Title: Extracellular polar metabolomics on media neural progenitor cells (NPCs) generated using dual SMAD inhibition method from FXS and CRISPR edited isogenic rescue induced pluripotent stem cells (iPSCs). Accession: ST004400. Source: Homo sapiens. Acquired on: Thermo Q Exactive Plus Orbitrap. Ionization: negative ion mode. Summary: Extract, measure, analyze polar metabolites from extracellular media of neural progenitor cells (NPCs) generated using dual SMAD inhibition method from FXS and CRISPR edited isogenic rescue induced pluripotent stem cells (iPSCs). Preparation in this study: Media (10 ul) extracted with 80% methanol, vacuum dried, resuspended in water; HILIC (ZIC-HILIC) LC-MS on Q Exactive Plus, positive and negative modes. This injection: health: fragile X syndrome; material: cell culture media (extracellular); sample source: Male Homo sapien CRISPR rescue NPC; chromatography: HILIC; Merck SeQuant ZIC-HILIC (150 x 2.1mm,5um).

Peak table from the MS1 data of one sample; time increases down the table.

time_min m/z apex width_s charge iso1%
11.04 254.991 7.3e4 19 - -
11.04 426.880 9.4e4 6 1 20
11.06 137.939 5.8e5 9 - -
11.06 288.950 4.8e5 10 - -
11.06 297.153 3.0e5 19 1 19
11.06 339.200 2.8e5 25 - -
11.06 139.006 2.4e5 87 - -
11.06 189.040 1.4e5 14 - -
11.06 287.953 1.3e5 12 - -
11.06 135.011 1.1e5 19 - -
11.06 259.013 9.5e4 10 - -
11.06 289.949 7.6e4 7 1 14
11.06 311.169 7.0e5 38 1 17
11.06 325.184 6.4e5 19 1 19
11.06 265.148 2.3e5 75 1 12
11.06 485.134 1.0e5 12 1 31
11.06 499.150 9.9e4 11 1 23
11.08 562.858 3.2e5 7 1 32
11.08 388.892 3.2e5 9 1 19
11.08 466.869 2.3e5 9 - -
11.08 147.029 1.5e5 185 - -
11.08 340.931 1.2e5 6 - -
11.08 190.017 1.1e5 25 - -
11.08 411.090 1.1e5 20 - -
11.08 336.899 7.9e4 10 1 25
11.08 640.835 7.8e4 10 1 42
11.08 440.133 6.8e4 10 1 24
11.08 173.008 6.7e4 29 - -
11.09 544.847 1.1e5 11 1 31
11.13 96.976 8.0e5 22 - -
11.13 91.029 7.4e5 35 - -
11.13 134.035 6.6e5 16 - -
11.13 133.050 4.8e5 17 - -
11.13 94.003 1.8e5 14 - -
11.13 138.030 1.3e5 14 - -
11.13 110.974 1.2e5 91 - -
11.13 165.077 1.1e5 17 - -
11.13 76.003 1.1e5 13 - -
11.13 140.045 1.1e5 25 - -
11.13 104.024 9.9e4 13 - -
11.13 205.072 9.7e4 22 - -
11.13 155.035 9.5e4 6 - -
11.13 172.051 8.7e4 10 - -
11.13 204.088 8.2e4 29 - -
11.13 203.093 8.1e4 25 - -
11.13 188.093 8.1e4 14 - -
11.13 98.035 7.8e4 14 - -
11.13 165.066 7.8e4 209 - -
11.13 172.949 7.7e4 6 - -
11.13 217.072 7.4e4 14 - -
11.13 149.054 6.7e4 10 - -
11.13 182.046 6.5e4 14 - -
11.13 93.044 6.0e4 6 - -
11.16 149.035 7.5e4 27 - -
11.18 135.029 2.5e5 48 - -
11.18 142.040 6.1e4 32 - -
11.20 257.975 1.1e5 12 - -
11.20 132.019 9.1e4 19 - -
11.20 162.030 8.6e4 22 - -
11.20 135.019 8.3e4 10 - -
11.20 110.043 7.6e4 14 - -
11.20 148.014 6.8e4 84 - -
11.20 134.972 6.8e4 7 - -
11.20 154.050 6.7e4 166 - -
11.20 176.082 6.7e4 12 - -
11.20 155.045 6.3e4 14 - -
11.23 153.055 8.0e4 45 - -
11.23 172.965 7.6e4 6 - -
11.23 123.030 6.0e4 9 - -
11.25 312.899 1.1e5 78 - -
11.28 133.050 5.6e5 27 - -
11.28 158.071 1.2e5 20 - -
11.28 212.094 1.0e5 25 - -
11.28 151.061 9.2e4 14 - -
11.28 104.034 8.5e4 45 - -
11.28 199.073 8.3e4 19 - -
11.28 167.057 6.0e4 19 - -
11.30 94.976 1.3e5 9 - -
11.30 123.901 9.3e4 51 - -
11.32 94.971 1.4e5 35 - -
11.35 96.976 7.0e5 4 - -
11.35 286.912 5.1e5 71 - -
11.35 210.931 4.5e5 74 - -
11.35 154.964 2.8e5 14 - -
11.35 288.909 2.2e5 69 - -
11.35 209.934 1.2e5 29 - -
11.35 364.889 1.0e5 45 1 36
11.35 185.111 9.5e4 216 - -
11.35 287.912 7.8e4 30 - -
11.37 74.992 3.9e5 55 - -
11.42 150.970 2.5e5 10 - -
11.42 194.939 1.8e5 82 - -
11.42 148.961 8.5e4 80 - -
11.44 172.949 9.0e4 20 - -
11.47 131.081 2.9e5 22 - -
11.47 166.017 7.2e4 35 - -
11.52 102.026 6.2e4 26 - -
11.54 237.091 3.4e5 10 1 11
11.54 94.976 1.1e5 10 - -
11.61 311.902 1.6e5 84 - -
11.61 172.965 8.4e4 10 - -
11.61 172.950 8.0e4 14 - -
11.61 126.019 6.9e4 55 - -
11.61 150.041 6.5e4 87 - -
11.64 133.050 7.1e5 10 - -
11.64 130.040 6.7e5 26 - -
11.64 105.045 6.4e5 26 - -
11.64 171.067 6.3e5 26 - -
11.64 147.067 4.6e5 26 - -
11.64 162.066 3.6e5 26 - -
11.64 187.062 3.5e5 26 - -
11.64 198.078 3.1e5 25 - -
11.64 144.056 3.0e5 26 - -
11.64 119.024 2.9e5 26 - -
11.64 133.040 2.8e5 26 - -
11.64 177.077 2.8e5 26 - -
11.64 99.019 2.6e5 27 - -
11.64 146.071 2.5e5 26 - -
11.64 173.082 2.5e5 25 - -
11.64 201.078 2.4e5 9 - -
11.64 184.062 2.2e5 26 - -
11.64 214.073 2.1e5 25 - -
11.64 108.038 2.1e5 25 - -
11.64 210.078 2.0e5 32 - -
11.64 185.082 1.8e5 26 - -
11.64 196.062 1.7e5 22 - -
11.64 161.082 1.7e5 7 - -
11.64 138.030 1.6e5 25 - -
11.64 212.094 1.6e5 22 - -
11.64 119.060 1.5e5 30 - -
11.64 178.061 1.5e5 10 - -
11.64 183.067 1.5e5 30 - -
11.64 200.093 1.5e5 25 - -
11.64 124.006 1.5e5 74 - -
11.64 146.054 1.4e5 25 - -
11.64 205.073 1.4e5 9 - -
11.64 199.062 1.4e5 26 - -
11.64 151.061 1.3e5 6 - -
11.64 135.019 1.3e5 10 - -
11.64 176.046 1.3e5 26 - -
11.64 158.071 1.2e5 25 - -
11.64 142.040 1.2e5 7 - -
11.64 226.073 1.1e5 7 - -
11.64 203.093 1.1e5 26 - -
11.64 76.003 1.1e5 9 - -
11.64 172.051 1.1e5 16 - -
11.64 191.093 1.1e5 9 - -
11.64 165.077 1.1e5 25 - -
11.64 162.030 1.1e5 7 - -
11.64 149.035 1.0e5 25 - -
11.64 110.043 1.0e5 30 - -
11.64 153.030 9.9e4 29 - -
11.64 239.105 9.7e4 26 - -
11.64 190.062 8.9e4 6 - -
11.64 137.046 8.7e4 7 - -
11.64 98.035 8.7e4 7 - -
11.64 79.029 8.6e4 7 - -
11.64 217.073 8.2e4 26 - -
11.64 188.093 7.8e4 7 - -
11.64 104.024 7.4e4 7 - -
11.64 162.041 6.9e4 19 - -
11.64 215.093 6.6e4 7 - -
11.64 118.003 6.6e4 14 - -
11.64 157.030 6.3e4 32 - -
11.66 117.054 6.5e4 42 - -
11.69 152.034 7.1e4 38 - -
11.73 172.949 9.1e4 20 - -
11.76 94.976 1.4e5 12 - -
11.78 136.050 7.5e5 26 - -
11.78 157.051 7.3e5 26 - -
11.78 133.051 7.0e5 9 - -
11.78 94.992 6.1e5 43 - -
11.78 159.067 5.8e5 26 - -
11.78 150.066 5.2e5 26 - -
11.78 186.078 4.9e5 26 - -
11.78 175.062 4.7e5 26 - -
11.78 124.050 4.3e5 26 - -
11.78 172.062 3.4e5 25 - -
11.78 146.035 2.5e5 25 - -
11.78 190.073 2.4e5 16 - -
11.78 116.024 2.3e5 25 - -
11.78 158.046 2.2e5 26 - -
11.78 133.059 1.7e5 23 - -
11.78 200.057 1.5e5 29 - -
11.78 191.057 1.4e5 27 - -
11.78 162.078 1.4e5 23 - -
11.78 164.082 1.3e5 26 - -
11.78 211.073 1.3e5 26 - -
11.78 135.066 1.2e5 26 - -
11.78 140.045 1.2e5 25 - -
11.78 191.093 1.0e5 14 - -
11.78 203.057 9.7e4 30 - -
11.78 199.073 9.7e4 9 - -
11.78 177.041 9.6e4 25 - -
11.78 189.041 9.0e4 13 - -
11.78 84.019 8.6e4 14 - -
11.78 176.082 7.6e4 17 - -
11.78 227.105 7.6e4 26 - -
11.78 188.093 7.2e4 13 - -
11.78 190.062 6.9e4 6 - -
